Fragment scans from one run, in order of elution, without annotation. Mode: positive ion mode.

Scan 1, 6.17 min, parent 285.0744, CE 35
* 123.0139 | 261
* 124.9850 | 152
* 147.1664 | 96
* 155.0743 | 124
* 166.9633 | 79
* 169.1729 | 83
* 170.9457 | 69
* 189.0389 | 128
* 197.1660 | 221
* 213.1020 | 88
* 223.0109 | 246
* 225.1468 | 131
* 239.0609 | 198
* 242.0859 | 72
* 243.2672 | 479
* 244.0888 | 505
* 249.2060 | 86
* 257.1297 | 123
* 266.2128 | 181
* 267.1970 | 468
* 270.1194 | 1000
* 271.1188 | 137

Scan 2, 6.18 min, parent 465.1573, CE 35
* 133.0248 | 268
* 190.9026 | 351
* 194.9442 | 226
* 226.9610 | 309
* 361.0037 | 142
* 367.0009 | 296
* 377.3550 | 771
* 405.9719 | 351
* 407.3804 | 308
* 419.0768 | 535
* 423.8892 | 563
* 428.7437 | 224
* 435.7862 | 156
* 447.1374 | 1000
* 463.0872 | 197

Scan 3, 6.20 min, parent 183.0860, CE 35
* 122.9834 | 32
* 129.0143 | 49
* 141.8704 | 1000
* 146.9936 | 252
* 164.9417 | 418

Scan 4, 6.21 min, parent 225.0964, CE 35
* 81.1170 | 24
* 94.9621 | 38
* 104.9723 | 80
* 114.9844 | 36
* 126.8748 | 43
* 137.1548 | 35
* 142.9553 | 24
* 144.9283 | 28
* 147.0406 | 70
* 154.9883 | 34
* 165.1036 | 84
* 167.1504 | 41
* 168.8712 | 22
* 179.0854 | 106
* 182.8798 | 109
* 183.8847 | 472
* 189.0185 | 197
* 194.9717 | 34
* 197.1328 | 143
* 207.0023 | 1000
* 208.0794 | 152
* 209.0405 | 135

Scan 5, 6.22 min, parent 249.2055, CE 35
* 98.9759 | 47
* 106.0941 | 52
* 115.0711 | 211
* 115.9852 | 272
* 117.0927 | 74
* 118.0496 | 103
* 132.9270 | 42
* 135.9986 | 105
* 170.0584 | 42
* 172.9490 | 343
* 174.0361 | 1000
* 175.9637 | 69
* 180.1324 | 98
* 191.1525 | 91
* 194.0752 | 38
* 204.1068 | 117
* 206.9666 | 94
* 208.9105 | 626
* 221.9970 | 96
* 231.9662 | 385
* 232.8488 | 96
* 241.1208 | 69

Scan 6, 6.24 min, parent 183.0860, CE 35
* 123.1028 | 32
* 129.0154 | 45
* 141.8402 | 1000
* 147.0496 | 239
* 165.0332 | 416

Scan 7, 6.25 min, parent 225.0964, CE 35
* 100.1222 | 31
* 104.9705 | 169
* 108.9263 | 39
* 129.0945 | 47
* 141.0584 | 20
* 144.8252 | 22
* 147.1121 | 126
* 151.1338 | 23
* 155.0319 | 31
* 164.9471 | 69
* 169.0231 | 48
* 179.1010 | 164
* 181.0139 | 64
* 183.9754 | 585
* 189.1785 | 183
* 196.9330 | 175
* 201.9562 | 29
* 206.9878 | 1000
* 208.1663 | 245
* 209.0280 | 69

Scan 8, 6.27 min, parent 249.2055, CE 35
* 100.9420 | 41
* 114.9125 | 342
* 116.9161 | 104
* 133.0612 | 22
* 172.9261 | 1000
* 175.0742 | 43
* 191.0580 | 26
* 193.1729 | 39
* 221.0389 | 27
* 231.0326 | 146

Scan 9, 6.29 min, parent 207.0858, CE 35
* 68.9486 | 37
* 88.9591 | 231
* 100.9524 | 24
* 110.9469 | 29
* 118.9120 | 39
* 128.9600 | 147
* 133.0336 | 465
* 144.9140 | 281
* 147.0187 | 118
* 151.0042 | 1000
* 161.0495 | 45
* 163.1873 | 28
* 165.0091 | 43
* 176.0732 | 60
* 177.1902 | 20
* 178.9273 | 54
* 189.0352 | 641

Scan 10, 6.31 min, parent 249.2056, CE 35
* 100.9877 | 69
* 114.9510 | 297
* 116.9536 | 80
* 173.0054 | 1000
* 174.9508 | 65
* 203.0149 | 54
* 230.9963 | 150

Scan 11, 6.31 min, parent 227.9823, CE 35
* 186.9402 | 1000
* 191.1205 | 24
* 209.1086 | 34
* 210.0632 | 59

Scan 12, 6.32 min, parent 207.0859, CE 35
* 68.9316 | 39
* 88.9743 | 240
* 111.0126 | 63
* 123.0211 | 31
* 128.8872 | 162
* 133.0141 | 573
* 137.0502 | 28
* 145.0468 | 348
* 146.9402 | 116
* 149.1017 | 34
* 151.0736 | 1000
* 161.1350 | 46
* 163.2044 | 29
* 165.0552 | 46
* 165.9603 | 31
* 176.1858 | 44
* 177.1138 | 29
* 179.0799 | 41
* 188.9554 | 750

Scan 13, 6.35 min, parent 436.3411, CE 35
* 148.9664 | 38
* 279.0563 | 24
* 390.9254 | 1000

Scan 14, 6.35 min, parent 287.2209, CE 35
* 120.9373 | 64
* 149.0382 | 43
* 155.0142 | 50
* 160.9989 | 71
* 162.9368 | 44
* 174.8887 | 110
* 181.0336 | 44
* 189.0928 | 104
* 198.8938 | 56
* 201.1036 | 52
* 203.0719 | 1000
* 222.9821 | 278
* 225.0329 | 229
* 229.1219 | 55
* 240.9708 | 171
* 243.1572 | 68
* 245.8768 | 248
* 251.1953 | 68
* 259.3116 | 104
* 266.8817 | 46
* 269.2220 | 492
* 269.9236 | 50

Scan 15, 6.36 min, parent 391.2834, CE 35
* 148.9241 | 1000
* 149.9643 | 566
* 166.9350 | 252
* 168.0562 | 151
* 261.7657 | 47
* 278.7852 | 175
* 279.9284 | 244
* 369.3728 | 40
* 375.2969 | 53

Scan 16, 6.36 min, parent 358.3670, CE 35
* 106.0229 | 35
* 312.3893 | 49
* 313.1309 | 26
* 340.3777 | 1000
* 341.2823 | 51

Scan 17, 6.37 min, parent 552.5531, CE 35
* 371.1234 | 411
* 453.8394 | 635
* 482.0997 | 661
* 523.3686 | 952
* 529.0341 | 1000
* 533.9826 | 596
* 535.0997 | 857
* 535.9618 | 485

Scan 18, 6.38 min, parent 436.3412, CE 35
* 149.0948 | 21
* 278.8781 | 34
* 390.9279 | 1000

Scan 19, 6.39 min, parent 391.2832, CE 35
* 148.9576 | 1000
* 150.0223 | 443
* 166.8797 | 282
* 167.9094 | 100
* 261.7227 | 89
* 278.9955 | 85
* 279.9943 | 334
* 302.9163 | 35
* 347.0860 | 34
* 373.9479 | 27
* 374.9964 | 37

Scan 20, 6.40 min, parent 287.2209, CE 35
* 125.0271 | 93
* 172.9518 | 115
* 174.8046 | 238
* 176.9973 | 79
* 188.9517 | 66
* 199.2105 | 76
* 200.9240 | 96
* 202.9539 | 1000
* 222.9971 | 117
* 224.8929 | 131
* 226.1071 | 98
* 227.0439 | 142
* 229.1781 | 83
* 241.0393 | 261
* 245.1533 | 213
* 245.9068 | 173
* 259.1199 | 161
* 268.3159 | 440
* 269.1603 | 734
* 270.0298 | 164
* 272.2263 | 71
* 278.2462 | 81

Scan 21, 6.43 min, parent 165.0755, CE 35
* 68.9013 | 167
* 82.9649 | 23
* 98.9208 | 33
* 111.0103 | 59
* 123.0168 | 24
* 129.0024 | 304
* 137.1008 | 34
* 146.9986 | 1000

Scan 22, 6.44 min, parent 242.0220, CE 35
* 106.8945 | 77
* 113.0865 | 70
* 115.9235 | 77
* 136.0481 | 124
* 141.9004 | 161
* 149.8561 | 176
* 172.1644 | 79
* 182.0807 | 109
* 183.0613 | 86
* 184.2060 | 84
* 196.0068 | 274
* 204.9870 | 182
* 206.1172 | 276
* 212.9079 | 293
* 214.1392 | 361
* 219.0794 | 133
* 220.9107 | 136
* 223.2180 | 1000
* 224.1873 | 972
* 225.0717 | 502
* 226.1665 | 97
* 227.1440 | 257

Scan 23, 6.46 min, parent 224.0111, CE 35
* 151.9963 | 26
* 153.0672 | 31
* 163.9910 | 24
* 176.9202 | 23
* 178.0634 | 36
* 180.0531 | 27
* 182.9064 | 1000
* 196.0779 | 20
* 205.1142 | 38
* 206.0400 | 66
* 207.0280 | 326
* 208.0793 | 94

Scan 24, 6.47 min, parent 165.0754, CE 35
* 68.9176 | 172
* 98.8673 | 40
* 111.0086 | 69
* 123.1317 | 31
* 128.9579 | 302
* 137.0787 | 24
* 146.9775 | 1000

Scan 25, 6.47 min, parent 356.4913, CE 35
* 139.9228 | 25
* 141.1234 | 27
* 216.1839 | 35
* 248.7901 | 22
* 255.0143 | 22
* 257.8304 | 24
* 263.7821 | 24
* 268.8914 | 39
* 275.9382 | 28
* 310.0248 | 37
* 311.2706 | 83
* 313.1956 | 52
* 314.1739 | 53
* 314.9835 | 260
* 315.8388 | 24
* 328.9070 | 34
* 333.1450 | 66
* 335.9855 | 25
* 338.3525 | 1000
* 339.2074 | 85
* 348.0034 | 28

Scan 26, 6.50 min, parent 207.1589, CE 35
* 88.9812 | 203
* 98.9703 | 20
* 107.0305 | 32
* 110.9531 | 27
* 122.8388 | 23
* 128.9866 | 135
* 132.9582 | 484
* 137.0203 | 24
* 144.9542 | 273
* 146.8780 | 102
* 149.0833 | 20
* 151.0000 | 1000
* 161.0097 | 44
* 163.1684 | 25
* 176.2300 | 34
* 179.0820 | 53
* 185.9176 | 22
* 189.0686 | 643

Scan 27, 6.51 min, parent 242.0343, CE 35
* 88.0221 | 78
* 126.8618 | 62
* 149.1788 | 47
* 171.1150 | 74
* 179.8920 | 51
* 182.9675 | 96
* 185.0073 | 37
* 187.0631 | 47
* 195.1772 | 110
* 196.0302 | 210
* 198.1468 | 177
* 200.2157 | 232
* 201.0029 | 1000
* 205.0846 | 88
* 207.0574 | 53
* 213.9954 | 413
* 217.9432 | 122
* 218.7677 | 60
* 223.1840 | 519
* 224.1090 | 554
* 225.0324 | 76
* 227.0320 | 162

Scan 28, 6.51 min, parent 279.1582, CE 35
* 100.9448 | 31
* 141.1296 | 28
* 148.9901 | 531
* 166.9495 | 206
* 179.2035 | 43
* 186.9690 | 44
* 193.0455 | 42
* 201.1505 | 83
* 204.2179 | 156
* 204.9254 | 1000
* 219.0532 | 45
* 221.1750 | 49
* 225.2648 | 29
* 232.0707 | 36
* 232.9608 | 106
* 235.2122 | 59
* 237.0603 | 206
* 237.9460 | 95
* 243.0877 | 56
* 249.2043 | 29
* 251.2307 | 27
* 261.1281 | 554

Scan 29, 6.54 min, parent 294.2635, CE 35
* 249.1610 | 1000
* 252.9006 | 38
* 275.9706 | 53

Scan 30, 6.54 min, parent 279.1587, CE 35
* 102.8802 | 24
* 148.9258 | 308
* 161.0224 | 25
* 167.0129 | 137
* 173.0910 | 38
* 179.2112 | 24
* 188.8511 | 23
* 193.1915 | 33
* 201.0782 | 36
* 204.8893 | 1000
* 219.0528 | 42
* 220.9254 | 22
* 232.8897 | 92
* 233.8074 | 28
* 235.0704 | 46
* 237.1624 | 63
* 238.0205 | 84
* 243.0669 | 69
* 251.2372 | 41
* 259.9269 | 20
* 261.1187 | 258

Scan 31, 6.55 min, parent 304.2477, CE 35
* 160.1849 | 26
* 166.0344 | 31
* 189.1368 | 25
* 195.1373 | 22
* 198.9391 | 67
* 201.9361 | 29
* 203.1701 | 29
* 214.1506 | 22
* 219.0127 | 34
* 230.1554 | 28
* 241.0118 | 159
* 257.2899 | 23
* 258.0305 | 143
* 259.0172 | 209
* 260.0628 | 34
* 262.7845 | 1000
* 263.8319 | 225
* 276.1869 | 79
* 276.8902 | 31
* 280.9650 | 205
* 286.2977 | 705
* 287.0536 | 458

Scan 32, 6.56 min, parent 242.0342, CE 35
* 80.9617 | 69
* 96.9959 | 63
* 120.9969 | 157
* 126.9891 | 47
* 141.1708 | 42
* 152.9422 | 83
* 157.0603 | 44
* 162.0266 | 57
* 170.9251 | 114
* 173.0727 | 72
* 183.1469 | 165
* 191.1814 | 57
* 196.1312 | 312
* 200.7854 | 1000
* 206.0044 | 60
* 209.8937 | 45
* 212.0234 | 45
* 213.1852 | 48
* 214.0871 | 188
* 223.1597 | 291
* 224.1833 | 584
* 225.0776 | 66

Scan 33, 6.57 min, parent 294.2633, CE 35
* 173.0740 | 29
* 248.9906 | 1000
* 253.0818 | 34
* 275.8617 | 50

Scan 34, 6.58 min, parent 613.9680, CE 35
* 357.3844 | 482
* 467.0565 | 640
* 523.7385 | 229
* 572.5881 | 378
* 594.7777 | 487
* 595.8173 | 1000
* 596.4869 | 962

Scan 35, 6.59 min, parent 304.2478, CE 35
* 190.8688 | 29
* 197.2408 | 34
* 199.2385 | 72
* 203.1956 | 79
* 216.9525 | 34
* 218.9836 | 38
* 220.2328 | 20
* 221.0725 | 29
* 223.1745 | 44
* 234.1311 | 57
* 246.0060 | 24
* 258.0970 | 307
* 258.9452 | 203
* 262.8630 | 838
* 263.8989 | 264
* 277.3281 | 62
* 282.3131 | 39
* 285.6929 | 131
* 286.7881 | 1000

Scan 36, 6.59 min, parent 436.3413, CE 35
* 232.8613 | 35
* 390.7468 | 69
* 391.9711 | 1000
* 396.2286 | 38
* 418.8806 | 48

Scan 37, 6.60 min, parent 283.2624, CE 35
* 88.9889 | 129
* 107.0298 | 77
* 108.9849 | 192
* 121.0508 | 155
* 123.0471 | 58
* 133.0232 | 171
* 135.0583 | 135
* 148.9737 | 81
* 151.1449 | 59
* 163.2104 | 65
* 165.1180 | 149
* 177.1146 | 103
* 185.1293 | 70
* 213.0806 | 92
* 219.2188 | 55
* 237.0773 | 552
* 241.0977 | 99
* 242.0023 | 163
* 247.2961 | 459
* 255.2565 | 76
* 265.2101 | 1000
* 267.0650 | 78

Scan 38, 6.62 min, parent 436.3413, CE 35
* 149.0292 | 66
* 149.9335 | 41
* 279.0885 | 25
* 391.1471 | 270
* 392.0288 | 1000
* 396.0367 | 41
* 412.9269 | 22
* 418.7054 | 58
* 419.3341 | 87
* 421.2859 | 32

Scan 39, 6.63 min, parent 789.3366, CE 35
* 659.8395 | 488
* 690.2891 | 661
* 742.6227 | 771
* 745.0794 | 1000
* 761.6823 | 908

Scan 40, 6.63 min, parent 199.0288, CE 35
* 66.9031 | 161
* 68.9989 | 505
* 71.0702 | 161
* 72.0477 | 200
* 78.9917 | 237
* 80.9148 | 655
* 82.9849 | 1000
* 86.0951 | 189
* 92.9659 | 423
* 95.0122 | 576
* 95.9910 | 237
* 97.0312 | 897
* 99.9656 | 336
* 106.9623 | 501
* 111.0331 | 512
* 114.0322 | 402
* 121.0328 | 520
* 125.0736 | 289
* 128.1421 | 299
* 157.8844 | 592
* 163.1183 | 321
* 181.1389 | 514

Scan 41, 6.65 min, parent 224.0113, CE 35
* 153.1064 | 27
* 165.0578 | 23
* 176.8959 | 23
* 178.0261 | 57
* 179.2096 | 22
* 182.8918 | 1000
* 193.1287 | 26
* 200.8544 | 54
* 205.2552 | 55
* 207.0944 | 237
* 208.1018 | 115

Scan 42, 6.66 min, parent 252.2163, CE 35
* 90.1209 | 26
* 151.1333 | 157
* 165.9185 | 32
* 175.1930 | 29
* 192.0294 | 74
* 193.1263 | 30
* 205.8574 | 94
* 207.0682 | 1000
* 208.2573 | 22
* 210.8569 | 264
* 216.2371 | 33
* 225.1316 | 25
* 228.9001 | 65
* 234.0189 | 298
* 234.9978 | 66
* 238.1733 | 34

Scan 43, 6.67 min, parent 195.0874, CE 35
* 88.8857 | 60
* 110.0415 | 29
* 133.0695 | 61
* 135.0110 | 27
* 137.9843 | 1000
* 151.0685 | 31
* 153.0669 | 27
* 167.0414 | 23
* 177.0591 | 174

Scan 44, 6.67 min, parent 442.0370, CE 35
* 177.0870 | 90
* 247.2140 | 98
* 287.2587 | 91
* 314.8547 | 129
* 335.1477 | 130
* 342.9835 | 117
* 384.1180 | 90
* 387.4337 | 123
* 396.0482 | 507
* 397.3331 | 179
* 400.9197 | 1000
* 419.2106 | 310
* 423.8946 | 68
* 426.7951 | 250
* 429.2254 | 384

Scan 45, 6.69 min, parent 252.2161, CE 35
* 89.9347 | 39
* 97.9322 | 21
* 124.0947 | 21
* 133.0190 | 20
* 145.0983 | 24
* 151.0648 | 133
* 171.8499 | 23
* 192.0384 | 67
* 192.9095 | 20
* 195.9056 | 39
* 206.0261 | 68
* 207.1127 | 1000
* 210.9446 | 165
* 216.9594 | 29
* 224.0467 | 109
* 228.9075 | 27
* 233.9636 | 209
* 235.0914 | 88
* 238.2565 | 21

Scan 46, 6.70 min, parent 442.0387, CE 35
* 193.2132 | 159
* 214.8311 | 207
* 231.2764 | 222
* 286.9222 | 223
* 315.0343 | 175
* 337.9266 | 395
* 339.9955 | 218
* 368.0832 | 129
* 383.2121 | 622
* 396.3570 | 251
* 414.4892 | 128
* 419.1553 | 362
* 423.8618 | 763
* 432.2596 | 1000

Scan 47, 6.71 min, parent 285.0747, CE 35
* 95.0631 | 55
* 123.1167 | 190
* 125.0828 | 65
* 147.0172 | 192
* 154.8356 | 52
* 160.9628 | 87
* 169.0187 | 137
* 187.0158 | 87
* 189.0974 | 114
* 197.1336 | 241
* 211.2119 | 54
* 222.9603 | 380
* 225.1470 | 172
* 226.0123 | 84
* 238.9607 | 256
* 243.2774 | 392
* 244.0937 | 372
* 249.1323 | 51
* 257.2135 | 213
* 267.1780 | 544
* 270.0182 | 1000
* 271.1215 | 151

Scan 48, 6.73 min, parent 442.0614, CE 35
* 189.1034 | 351
* 191.0582 | 251
* 220.8447 | 333
* 273.1982 | 218
* 300.1475 | 505
* 303.2794 | 498
* 327.2729 | 462
* 350.0864 | 379
* 353.0441 | 460
* 358.7593 | 253
* 362.9170 | 334
* 365.9492 | 218
* 367.9534 | 1000
* 400.4874 | 628
* 401.2430 | 481
* 415.8958 | 251
* 419.4976 | 597
* 423.2530 | 927
* 423.9748 | 363
* 425.2790 | 379
* 427.1628 | 646
* 433.2643 | 284

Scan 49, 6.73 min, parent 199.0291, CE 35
* 67.0174 | 169
* 68.9854 | 519
* 71.8983 | 172
* 79.0159 | 221
* 80.9946 | 582
* 82.9755 | 880
* 86.0015 | 179
* 93.0085 | 510
* 95.0160 | 500
* 96.9115 | 1000
* 99.9119 | 391
* 107.0112 | 500
* 111.0380 | 479
* 114.0173 | 297
* 121.0745 | 460
* 127.9482 | 315
* 135.0861 | 161
* 155.0697 | 143
* 157.9340 | 446
* 163.0950 | 264
* 180.1547 | 141
* 181.0451 | 539

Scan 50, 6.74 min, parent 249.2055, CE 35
* 97.9257 | 37
* 102.1274 | 39
* 114.9539 | 270
* 116.0518 | 193
* 117.0038 | 41
* 118.0076 | 53
* 136.1431 | 235
* 160.0290 | 34
* 170.1026 | 61
* 173.0987 | 538
* 174.0457 | 1000
* 175.7961 | 164
* 179.9657 | 158
* 185.9772 | 155
* 193.1499 | 33
* 201.9968 | 38
* 203.9366 | 68
* 207.9739 | 48
* 208.8929 | 712
* 222.1297 | 197
* 226.9599 | 96
* 234.7749 | 34

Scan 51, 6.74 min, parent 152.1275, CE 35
* 80.0772 | 40
* 108.9961 | 75
* 110.0639 | 131
* 110.9825 | 271
* 123.9471 | 241
* 134.0827 | 1000
* 135.0001 | 470

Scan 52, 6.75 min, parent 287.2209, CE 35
* 150.1292 | 49
* 162.8756 | 125
* 166.0835 | 77
* 174.9026 | 99
* 176.0433 | 84
* 176.8832 | 158
* 191.8589 | 53
* 199.9521 | 81
* 203.0881 | 42
* 204.0607 | 486
* 206.0658 | 62
* 214.9207 | 44
* 216.1010 | 51
* 224.2646 | 148
* 225.9903 | 249
* 242.0513 | 223
* 243.1589 | 276
* 246.9751 | 568
* 251.9672 | 104
* 264.8377 | 44
* 269.6984 | 1000
* 271.2542 | 350

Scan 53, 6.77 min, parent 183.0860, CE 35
* 123.0122 | 35
* 129.0448 | 42
* 141.8562 | 1000
* 146.9537 | 230
* 164.9093 | 424

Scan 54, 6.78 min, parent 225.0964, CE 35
* 100.0541 | 38
* 104.9455 | 79
* 109.1155 | 55
* 122.9290 | 55
* 147.0752 | 146
* 151.0018 | 30
* 161.0499 | 33
* 162.9698 | 35
* 165.0552 | 91
* 169.1293 | 38
* 177.1067 | 64
* 178.9712 | 122
* 181.1167 | 36
* 182.9364 | 146
* 183.9778 | 523
* 189.0246 | 186
* 200.8696 | 27
* 204.2235 | 31
* 207.0325 | 1000
* 208.1162 | 121
* 209.0474 | 211
* 209.9476 | 39

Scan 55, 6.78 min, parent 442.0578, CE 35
* 205.0101 | 212
* 232.0521 | 144
* 251.2626 | 234
* 287.2103 | 529
* 301.0557 | 209
* 315.1866 | 409
* 316.3431 | 246
* 357.8822 | 134
* 359.7213 | 297
* 368.0031 | 188
* 378.9156 | 179
* 380.3560 | 234
* 382.7539 | 189
* 385.8173 | 124
* 395.7643 | 254
* 396.3770 | 518
* 401.1567 | 502
* 407.2812 | 135
* 414.1521 | 736
* 423.1226 | 1000
* 425.2353 | 465
* 431.7680 | 430

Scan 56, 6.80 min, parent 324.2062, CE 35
* 212.0376 | 34
* 268.1663 | 1000

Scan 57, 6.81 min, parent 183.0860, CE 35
* 123.0158 | 30
* 128.9959 | 39
* 141.9039 | 1000
* 147.0404 | 217
* 164.9479 | 418

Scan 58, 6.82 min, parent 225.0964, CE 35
* 105.0082 | 84
* 111.0510 | 25
* 113.0793 | 30
* 137.0922 | 46
* 143.0654 | 26
* 147.0594 | 110
* 149.0842 | 23
* 161.1139 | 28
* 163.1510 | 60
* 165.0459 | 86
* 166.9088 | 30
* 169.0055 | 23
* 179.0310 | 184
* 182.8013 | 147
* 183.9973 | 508
* 189.1081 | 133
* 197.2443 | 86
* 207.0251 | 1000
* 208.1870 | 125
* 209.0589 | 127

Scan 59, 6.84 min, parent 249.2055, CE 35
* 100.9382 | 65
* 114.9176 | 362
* 116.9753 | 120
* 159.0153 | 27
* 172.9402 | 1000
* 174.9672 | 82
* 193.1022 | 23
* 202.9702 | 47
* 220.9801 | 23
* 231.0246 | 160

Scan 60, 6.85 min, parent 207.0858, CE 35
* 82.9855 | 28
* 88.9540 | 184
* 111.0612 | 40
* 129.0125 | 131
* 133.0038 | 498
* 145.0915 | 320
* 146.9502 | 102
* 149.1115 | 31
* 151.0748 | 1000
* 161.0257 | 58
* 165.1106 | 34
* 165.9877 | 31
* 171.0358 | 28
* 176.1057 | 52
* 177.0427 | 21
* 178.9324 | 32
* 189.0778 | 620

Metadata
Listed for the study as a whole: Petroselinum crispum, blank sample
Acquired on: LTQ-FT (Thermo Fisher Scientific)
Sample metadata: organism: Petroselinum crispum; tissue: shoot; treatment: greenhouse grown, 15N labeled; cultivar: Paramount
Project: LC-MS analysis of parsley
Repository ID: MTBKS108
